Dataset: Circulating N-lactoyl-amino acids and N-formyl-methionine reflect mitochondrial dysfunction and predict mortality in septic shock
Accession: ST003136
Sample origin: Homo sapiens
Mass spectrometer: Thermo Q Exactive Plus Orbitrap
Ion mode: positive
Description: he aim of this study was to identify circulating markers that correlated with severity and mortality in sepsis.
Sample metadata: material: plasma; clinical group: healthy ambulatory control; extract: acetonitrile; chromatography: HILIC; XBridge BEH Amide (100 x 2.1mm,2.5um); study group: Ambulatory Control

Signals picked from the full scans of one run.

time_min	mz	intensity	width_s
4.50	186.112	3.6e5	6
4.50	255.134	3.3e5	5
4.50	237.123	2.9e5	6
4.50	353.191	2.9e5	5
4.50	220.108	2.6e5	18
4.50	897.123	2.5e5	7
4.50	875.141	2.4e5	5
4.50	155.010	2.1e5	5
4.50	242.113	1.0e5	7
4.50	175.123	9.3e4	5
4.50	194.066	9.0e4	6
4.50	238.128	8.7e4	6
4.50	427.083	8.7e4	7
4.50	408.179	7.2e4	12
4.50	141.018	5.9e4	6
4.50	203.081	5.3e4	8
4.50	199.180	5.0e4	46
4.50	127.039	4.9e4	7
4.52	204.087	9.7e5	7
4.52	471.047	9.4e5	11
4.52	186.076	3.9e5	7
4.52	233.041	3.8e5	6
4.52	138.055	3.5e5	7
4.52	162.076	3.4e5	6
4.52	277.116	2.9e5	8
4.52	184.058	2.8e5	6
4.52	129.102	2.7e5	7
4.52	128.070	2.1e5	10
4.52	230.139	1.6e5	6
4.52	126.055	1.5e5	11
4.52	192.102	1.4e5	7
4.52	487.021	1.2e5	8
4.52	293.089	1.2e5	8
4.52	279.031	9.7e4	7
4.52	203.102	8.6e4	5
4.52	592.368	8.2e4	6
4.52	206.040	7.1e4	7
4.52	89.071	6.1e4	50
4.52	509.003	5.6e4	8
4.52	415.114	5.3e4	8
